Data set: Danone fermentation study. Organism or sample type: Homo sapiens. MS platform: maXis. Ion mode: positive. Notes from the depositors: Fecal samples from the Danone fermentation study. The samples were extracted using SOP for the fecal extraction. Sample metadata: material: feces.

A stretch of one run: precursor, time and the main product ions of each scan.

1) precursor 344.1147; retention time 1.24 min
strong (>30%): 163.075 237.059
medium (5-30%): 105.032 164.078 193.032 238.059
weak (<5%): 149.060 183.093 239.052 326.098

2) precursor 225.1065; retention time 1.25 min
strong (>30%): 225.110
medium (5-30%): 105.021 155.977 161.018 165.125 170.075 179.100 183.062 207.099 207.142

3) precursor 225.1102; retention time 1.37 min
strong (>30%): 225.109
medium (5-30%): 105.033 178.041 207.054 207.103
weak (<5%): 111.082 123.086 160.017 189.050 203.060

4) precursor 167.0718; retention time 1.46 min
strong (>30%): 167.070
medium (5-30%): 84.078 84.959 107.087 120.086 120.979 123.077 124.048 144.001 158.059

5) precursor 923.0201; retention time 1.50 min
strong (>30%): 677.975 789.989 923.014
medium (5-30%): 247.932 319.932 321.931 433.943 545.957 565.959 790.993

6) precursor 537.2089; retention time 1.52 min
strong (>30%): 337.105
medium (5-30%): 223.096 225.107 338.107
weak (<5%): 149.034 161.014 272.108 328.168 339.103 365.142

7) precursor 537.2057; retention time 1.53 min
strong (>30%): 337.105
medium (5-30%): 225.111 338.107
weak (<5%): 127.147 223.092 339.108 445.946

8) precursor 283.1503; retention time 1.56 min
strong (>30%): 283.151
medium (5-30%): 149.123 170.916 187.058 201.080 202.965 257.063 262.017 277.060 281.132

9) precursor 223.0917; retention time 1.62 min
strong (>30%): 223.094
weak (<5%): 86.902 137.094 139.040 142.033 164.084 177.126 179.007 181.043 192.030

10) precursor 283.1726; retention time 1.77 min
strong (>30%): 89.057 107.087 149.053 154.016 160.055 163.002 178.126 259.052 263.296 265.143

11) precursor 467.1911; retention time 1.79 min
strong (>30%): 467.194
medium (5-30%): 105.036 109.066 111.045 160.997 256.103 267.116 316.065 386.168 392.147

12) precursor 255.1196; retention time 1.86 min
strong (>30%): 255.120
medium (5-30%): 109.091 154.941 163.077 179.102 201.049 203.082 214.055 239.068 239.125

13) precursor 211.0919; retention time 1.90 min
strong (>30%): 149.059 211.092
medium (5-30%): 105.032 116.021 123.046 143.038 150.057 170.051 180.080 197.053

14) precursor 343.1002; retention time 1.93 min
strong (>30%): 105.032 163.075
medium (5-30%): 106.034 164.080 199.029 253.073 270.068 293.145 341.153 341.186

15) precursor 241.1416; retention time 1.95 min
strong (>30%): 241.139
medium (5-30%): 141.090 143.109 150.983 164.080 208.007 217.037 218.024 223.139 238.045

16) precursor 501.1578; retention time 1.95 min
strong (>30%): 241.143 501.162
medium (5-30%): 157.064 181.036 242.143 283.150 285.164 338.118 339.145 499.164

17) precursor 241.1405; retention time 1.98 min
strong (>30%): 241.141
medium (5-30%): 79.044 85.016 111.073 149.096 162.022 167.104 205.124 206.127 217.065

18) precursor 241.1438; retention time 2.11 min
strong (>30%): 241.142
medium (5-30%): 99.042 135.081 153.096 155.061 165.057 179.117 194.086 207.071 222.073

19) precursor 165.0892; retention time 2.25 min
strong (>30%): 165.088
medium (5-30%): 79.018 114.046 133.064 136.051 137.062 142.033 145.018 154.963 161.051

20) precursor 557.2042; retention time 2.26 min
strong (>30%): 279.120 301.074
medium (5-30%): 241.140 277.091 280.125 281.134 283.150 299.146 337.107 469.139

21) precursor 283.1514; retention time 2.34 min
strong (>30%): 283.151
medium (5-30%): 265.142 281.136
weak (<5%): 84.961 168.100 231.056 259.148 266.145 281.063 281.094

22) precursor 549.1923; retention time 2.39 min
strong (>30%): 337.107 549.195
medium (5-30%): 189.056 233.077 267.163 281.136 283.149 338.108 352.111 387.146

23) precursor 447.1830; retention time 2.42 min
strong (>30%): 447.184
medium (5-30%): 165.056 173.111 218.122 271.121 285.134 322.670 365.336 389.157 395.233

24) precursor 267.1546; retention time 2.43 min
strong (>30%): 267.155
medium (5-30%): 81.068 149.056 249.120
weak (<5%): 123.108 148.097 195.054 205.124 209.115 214.067

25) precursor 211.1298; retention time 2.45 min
strong (>30%): 149.059 211.130
medium (5-30%): 105.034 122.099 124.088 150.065 153.088 192.111 193.083 194.122

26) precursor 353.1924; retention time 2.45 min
strong (>30%): 353.192
medium (5-30%): 97.105 132.068 241.079 265.096 283.079 319.198 335.150 336.208 351.180

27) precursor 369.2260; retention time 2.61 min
strong (>30%): 367.178 367.212 369.226
medium (5-30%): 136.937 161.096 165.091 179.994 299.058 321.103 367.139

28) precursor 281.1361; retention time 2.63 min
strong (>30%): 281.136
medium (5-30%): 139.035 251.122
weak (<5%): 99.081 105.033 123.043 143.103 165.086 179.069 263.168

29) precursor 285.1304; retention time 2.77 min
strong (>30%): 285.130
medium (5-30%): 108.055 149.061 153.094 183.099 203.147 231.139 267.161 267.187 283.157

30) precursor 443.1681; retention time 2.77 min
strong (>30%): 443.170
medium (5-30%): 186.126 215.025 249.119 259.082 267.157 308.145 348.121 423.209 441.248

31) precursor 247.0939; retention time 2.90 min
strong (>30%): 247.092
medium (5-30%): 125.094 139.111 149.058
weak (<5%): 91.054 185.097 189.097 209.049 228.109 231.139

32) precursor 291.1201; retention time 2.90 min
strong (>30%): 291.120
medium (5-30%): 139.112 151.113 197.076
weak (<5%): 95.085 124.110 137.052 202.112 234.082 238.150

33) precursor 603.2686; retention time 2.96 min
strong (>30%): 245.070 263.080 415.164
medium (5-30%): 227.060 416.167 417.168
weak (<5%): 209.049 246.074 264.082 433.175

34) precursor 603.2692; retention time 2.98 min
strong (>30%): 245.070 263.081 415.164
medium (5-30%): 227.057 416.165 433.174
weak (<5%): 209.048 264.082 281.086 417.146

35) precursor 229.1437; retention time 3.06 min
strong (>30%): 229.144
medium (5-30%): 99.043 123.119 149.064 165.129 194.124 210.159 211.095 211.130 217.095

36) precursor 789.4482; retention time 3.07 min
strong (>30%): 789.445
medium (5-30%): 137.059
weak (<5%): 184.071 222.131 267.165 307.158 337.106 445.177 785.508 786.482

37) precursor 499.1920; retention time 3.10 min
strong (>30%): 499.192
medium (5-30%): 187.114
weak (<5%): 133.166 260.212 297.983 337.111 337.163 375.160 496.176 497.273

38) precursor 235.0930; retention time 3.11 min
strong (>30%): 235.095
medium (5-30%): 106.008 125.098 153.095 175.145 179.128 183.044 185.000 185.049 213.060

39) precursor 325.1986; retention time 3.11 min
strong (>30%): 325.198
medium (5-30%): 133.064 137.059 295.139 323.198
weak (<5%): 163.071 231.087 247.073 307.155 323.095

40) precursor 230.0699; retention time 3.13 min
strong (>30%): 105.033 215.023 230.069
medium (5-30%): 106.037 149.059 150.062 160.993 179.001 197.010 207.054

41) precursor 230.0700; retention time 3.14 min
strong (>30%): 105.033 215.023 230.070
medium (5-30%): 106.037 149.060 150.062 163.027 179.002 197.011 207.054

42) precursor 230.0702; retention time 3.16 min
strong (>30%): 105.033 215.023 230.070
medium (5-30%): 106.037 149.059 150.064 179.001 197.010 207.054 225.063

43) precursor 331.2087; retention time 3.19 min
strong (>30%): 149.058 331.209
medium (5-30%): 105.033 150.062 215.023 230.074
weak (<5%): 179.001 226.101 329.143 329.191

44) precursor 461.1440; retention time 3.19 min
strong (>30%): 461.144
medium (5-30%): 209.044 233.079 249.145
weak (<5%): 298.087 299.092 301.107 313.071 341.102 446.122

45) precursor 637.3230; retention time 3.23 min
strong (>30%): 343.164 344.172 637.323
medium (5-30%): 271.138 285.162 337.104 345.177 469.261 512.240
weak (<5%): 325.196

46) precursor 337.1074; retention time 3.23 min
strong (>30%): 337.104
medium (5-30%): 335.182
weak (<5%): 125.098 168.080 216.109 221.075 246.119 267.071 285.063 319.178

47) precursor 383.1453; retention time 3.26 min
strong (>30%): 381.194 381.226 383.147
medium (5-30%): 99.928 123.041 183.100 218.050 266.199 285.059 365.234

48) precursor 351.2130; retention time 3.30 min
strong (>30%): 351.213
medium (5-30%): 235.093 293.130 333.202 349.198
weak (<5%): 142.051 191.061 209.070 277.111 349.162

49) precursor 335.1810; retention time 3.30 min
strong (>30%): 335.183
medium (5-30%): 149.059 150.064 166.085 333.166
weak (<5%): 105.032 123.044 181.050 209.066 249.106

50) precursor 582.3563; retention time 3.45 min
strong (>30%): 89.058 133.085 267.154 579.349 582.365
medium (5-30%): 177.108 265.139 337.104 579.286 580.356

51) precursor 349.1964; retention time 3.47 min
strong (>30%): 349.199
medium (5-30%): 257.132 347.193
weak (<5%): 121.099 186.102 247.094 261.098 288.161 293.172 313.154

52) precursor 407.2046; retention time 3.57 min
strong (>30%): 405.230 407.203
medium (5-30%): 161.101 225.130 227.132 251.121 271.085 369.136 389.177 405.187

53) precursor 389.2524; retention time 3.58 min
strong (>30%): 389.251
medium (5-30%): 369.134
weak (<5%): 192.081 213.093 238.100 337.099 339.121 351.122 373.169 387.144

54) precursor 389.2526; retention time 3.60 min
strong (>30%): 389.251
medium (5-30%): 99.043 115.051 337.107 369.133 387.238
weak (<5%): 127.112 305.069 305.220 351.113

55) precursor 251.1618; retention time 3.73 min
strong (>30%): 251.163
medium (5-30%): 87.043 111.046 128.066 153.048 153.138 166.083 217.124 218.012 240.121

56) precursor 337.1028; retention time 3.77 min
strong (>30%): 337.105
medium (5-30%): 335.182 335.216
weak (<5%): 259.169 267.090 277.178 285.068 303.188 315.102 317.172

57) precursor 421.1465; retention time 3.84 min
strong (>30%): 421.146
medium (5-30%): 419.238
weak (<5%): 128.057 149.097 162.069 180.991 249.137 305.148 305.211 335.180

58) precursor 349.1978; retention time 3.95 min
strong (>30%): 349.197
medium (5-30%): 258.102
weak (<5%): 133.064 137.094 159.108 167.109 179.992 231.110 295.232 311.218

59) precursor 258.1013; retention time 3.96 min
strong (>30%): 163.075 197.010 215.023 258.100
medium (5-30%): 105.034 160.991 164.078 179.002 197.085 206.085

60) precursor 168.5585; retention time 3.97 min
strong (>30%): 105.033 157.051 166.059
medium (5-30%): 77.040 82.069 106.035 133.020 145.057 148.048 148.992

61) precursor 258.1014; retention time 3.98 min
strong (>30%): 163.076 197.012 215.022 258.101
medium (5-30%): 105.033 160.991 164.077 179.001 197.082 209.064

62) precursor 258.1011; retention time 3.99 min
strong (>30%): 105.033 164.079 215.021 258.101
medium (5-30%): 160.991 163.074 179.004 197.012 197.083 206.086

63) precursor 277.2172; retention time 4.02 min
strong (>30%): 277.219
medium (5-30%): 95.087 99.080 125.064 137.058 149.134 157.098 211.106 257.103 261.167

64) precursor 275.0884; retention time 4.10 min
strong (>30%): 275.090
medium (5-30%): 99.080 107.088 143.089 184.075 193.097 262.144 271.071 273.144 273.174

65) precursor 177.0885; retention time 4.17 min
strong (>30%): 177.085
medium (5-30%): 84.959 93.071 105.013 107.950 115.073 153.989 157.001 166.056 172.952

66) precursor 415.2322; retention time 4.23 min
strong (>30%): 125.097 415.234
medium (5-30%): 83.087 171.105 189.110 227.118 261.112 380.254 395.258 397.225

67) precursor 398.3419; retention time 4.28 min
strong (>30%): 398.342
weak (<5%): 87.030 105.066 178.921 179.002 183.110 245.143 291.176 381.237

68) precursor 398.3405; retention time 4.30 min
strong (>30%): 398.343
weak (<5%): 95.085 143.105 195.101 203.140 215.023 235.916 240.190 286.158 345.205

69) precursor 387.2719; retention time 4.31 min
strong (>30%): 387.272
medium (5-30%): 81.071 133.100 179.097 195.101 219.109 311.223 351.219 385.230 385.253

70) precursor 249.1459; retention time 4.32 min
strong (>30%): 249.146
medium (5-30%): 134.997 141.977 149.012
weak (<5%): 149.059 167.024 208.099 215.008 238.052 240.139

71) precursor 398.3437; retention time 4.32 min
strong (>30%): 398.341
weak (<5%): 123.081 147.119 150.961 189.087 209.121 268.144 296.137 366.188 379.204

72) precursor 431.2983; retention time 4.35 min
strong (>30%): 431.300
medium (5-30%): 107.089 193.131 227.132 229.142 264.106 395.283 411.239 429.192 429.276

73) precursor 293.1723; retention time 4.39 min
strong (>30%): 123.041 183.099 235.131 293.174
medium (5-30%): 95.048 109.103 111.080 123.083 151.070 165.091

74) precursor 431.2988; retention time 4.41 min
strong (>30%): 431.297
medium (5-30%): 125.096 245.127 377.289 395.279
weak (<5%): 123.048 125.058 189.098 371.151 415.233

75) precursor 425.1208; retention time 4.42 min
strong (>30%): 425.124
medium (5-30%): 123.078 163.076 205.081 371.259 408.208 409.270 423.143 423.226 423.274

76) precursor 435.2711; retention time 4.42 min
strong (>30%): 435.270
medium (5-30%): 163.113 433.215 433.255
weak (<5%): 145.098 245.139 263.159 371.267 388.163 400.234

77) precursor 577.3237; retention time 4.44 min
strong (>30%): 261.112 337.106 575.315
medium (5-30%): 191.112 262.113 338.104 365.132 366.142 461.257 559.329

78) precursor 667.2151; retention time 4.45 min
strong (>30%): 337.105 353.100
medium (5-30%): 338.106 354.105
weak (<5%): 337.031 353.229 355.103 665.387 665.432

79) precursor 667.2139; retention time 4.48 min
strong (>30%): 337.103 353.099
medium (5-30%): 338.105 354.100
weak (<5%): 273.162 347.191 353.231 371.185 664.414 665.421

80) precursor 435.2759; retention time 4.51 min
strong (>30%): 435.272
medium (5-30%): 339.226 433.259
weak (<5%): 161.100 189.104 241.145 245.070 245.137 319.192 417.261

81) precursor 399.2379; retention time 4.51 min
strong (>30%): 227.130 399.237
medium (5-30%): 97.102 125.096 149.057 189.119 193.120 211.130 361.240 397.293

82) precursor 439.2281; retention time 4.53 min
strong (>30%): 439.230
medium (5-30%): 125.099 267.209 416.207 436.275 437.152 437.203 437.248
weak (<5%): 204.175 285.137

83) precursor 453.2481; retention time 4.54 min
strong (>30%): 453.248
medium (5-30%): 121.068 228.125 233.087 314.255 363.209 380.295 437.196 451.254 451.296

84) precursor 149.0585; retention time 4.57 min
strong (>30%): 105.034 149.059
weak (<5%): 98.971 118.988 131.081 133.051 139.982 146.022

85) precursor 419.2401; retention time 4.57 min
strong (>30%): 419.240
medium (5-30%): 125.099 155.102 227.127 399.235 417.259
weak (<5%): 189.112 229.140 245.147 417.186

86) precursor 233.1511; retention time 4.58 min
strong (>30%): 233.149
medium (5-30%): 102.971 105.032 147.079 170.078 200.096 202.095 202.112 209.109 210.186

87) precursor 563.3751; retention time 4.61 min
strong (>30%): 563.370
medium (5-30%): 561.334
weak (<5%): 125.094 189.112 249.143 337.105 363.216 463.265 505.311 560.333

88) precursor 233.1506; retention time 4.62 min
strong (>30%): 233.151
medium (5-30%): 97.100 157.070 160.994 173.016 177.084 190.163 192.987 209.073 215.023

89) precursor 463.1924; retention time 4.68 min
strong (>30%): 463.191
medium (5-30%): 85.065 125.094 243.077 255.158 273.174 313.205 332.100 461.250 461.289

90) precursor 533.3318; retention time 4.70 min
strong (>30%): 125.095 269.138 345.224 373.222 387.238 515.330 531.281 531.364
medium (5-30%): 245.131 359.240

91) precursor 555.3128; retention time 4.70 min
strong (>30%): 555.315
medium (5-30%): 143.105 227.161 261.110 269.139 307.177 309.163 367.206 395.203 397.225

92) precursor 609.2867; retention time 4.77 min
strong (>30%): 609.288
medium (5-30%): 209.078 265.135 267.155 365.130 423.194 606.278 607.302 607.341 607.378

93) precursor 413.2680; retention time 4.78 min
strong (>30%): 413.264
medium (5-30%): 131.087 149.011 149.059 153.088 163.114 207.120 354.128 395.250 411.140

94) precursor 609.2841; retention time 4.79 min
strong (>30%): 227.129 365.099 365.134 606.369 607.303 607.338
medium (5-30%): 125.097 213.111 243.099 283.159

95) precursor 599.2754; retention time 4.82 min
strong (>30%): 310.137 597.290 597.361 599.280
medium (5-30%): 125.094 189.112 301.088 337.098 365.131 425.181

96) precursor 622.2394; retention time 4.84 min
strong (>30%): 337.105
medium (5-30%): 279.160 307.184 338.104 339.117 431.264 601.357 619.383 620.401
weak (<5%): 279.125

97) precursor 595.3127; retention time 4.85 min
strong (>30%): 593.327 595.312
medium (5-30%): 209.081 279.151 307.098 337.102 338.110 409.224 435.195 592.338

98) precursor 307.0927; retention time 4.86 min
strong (>30%): 307.093
weak (<5%): 84.080 85.064 137.092 215.185 228.182 230.097 305.132 305.172 305.233

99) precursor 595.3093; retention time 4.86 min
strong (>30%): 595.312
medium (5-30%): 125.095 183.098 209.078 279.154 307.094 337.103 407.202 592.323 593.326

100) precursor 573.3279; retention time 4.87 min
strong (>30%): 227.127 261.109 337.104 365.137 555.314
medium (5-30%): 125.096 141.088 189.109 369.227 385.216

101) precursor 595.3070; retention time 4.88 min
strong (>30%): 307.098 593.337 595.306
medium (5-30%): 175.129 209.077 308.098 308.127 407.205 592.317 593.272

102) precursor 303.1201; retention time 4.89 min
strong (>30%): 303.123
medium (5-30%): 95.050 133.062 135.115 149.061 163.077 185.023 199.099 273.133 286.257

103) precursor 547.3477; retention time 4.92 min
strong (>30%): 337.101 359.244 369.228 387.239 529.341 545.349
medium (5-30%): 125.097 171.103 189.114 217.145

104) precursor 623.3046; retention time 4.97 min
strong (>30%): 623.305
medium (5-30%): 209.079 337.105 621.412
weak (<5%): 157.082 276.152 435.203 436.189 437.210 621.325

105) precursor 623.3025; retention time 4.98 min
strong (>30%): 621.421 623.303
medium (5-30%): 230.122 308.189 338.108 341.206 379.114 581.288 620.376 621.314

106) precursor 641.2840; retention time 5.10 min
strong (>30%): 227.124 263.081 453.180 641.283
medium (5-30%): 227.060 245.069 338.107 454.183 471.184 639.333

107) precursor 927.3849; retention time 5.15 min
strong (>30%): 923.012 927.381
medium (5-30%): 126.099 131.084 179.084 305.190 687.288 867.368 868.376 924.018

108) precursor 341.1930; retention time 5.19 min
strong (>30%): 163.076 341.193
medium (5-30%): 95.020 95.089 105.031 173.096 202.085 339.112 339.168 339.248

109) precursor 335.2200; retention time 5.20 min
strong (>30%): 335.219
medium (5-30%): 150.061
weak (<5%): 149.061 203.104 217.043 243.082 263.092 299.193 333.161 333.196

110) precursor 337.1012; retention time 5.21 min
strong (>30%): 337.104
medium (5-30%): 335.219
weak (<5%): 81.069 107.083 197.121 319.224 335.157

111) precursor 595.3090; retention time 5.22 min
strong (>30%): 593.329 595.310
medium (5-30%): 85.060 179.072 227.122 229.074 275.123 407.210 592.365 593.251

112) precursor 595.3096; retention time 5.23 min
strong (>30%): 595.307
medium (5-30%): 165.084 181.082 275.123 337.116 407.204 435.227 592.360 593.280 593.332

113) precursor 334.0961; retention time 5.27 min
strong (>30%): 149.059
medium (5-30%): 105.034 150.063 334.097
weak (<5%): 197.012 215.022

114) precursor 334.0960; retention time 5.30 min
strong (>30%): 149.060
medium (5-30%): 105.033 150.063 334.097
weak (<5%): 197.012 215.023

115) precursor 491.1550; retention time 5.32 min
strong (>30%): 334.096
medium (5-30%): 105.033 149.059 197.012 215.022 335.099 475.106
weak (<5%): 179.002 285.064 371.080

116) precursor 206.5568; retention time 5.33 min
strong (>30%): 105.032 195.051
medium (5-30%): 165.113 166.099 197.012 204.055
weak (<5%): 148.089 150.983 160.990 182.975

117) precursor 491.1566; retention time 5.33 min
strong (>30%): 334.096
medium (5-30%): 105.034 149.060 197.013 215.023 335.099 475.107
weak (<5%): 179.002 371.080 476.108

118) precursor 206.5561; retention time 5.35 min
strong (>30%): 105.033 204.052
medium (5-30%): 106.038 120.091 148.085 160.989 165.114 179.000 195.052 197.012
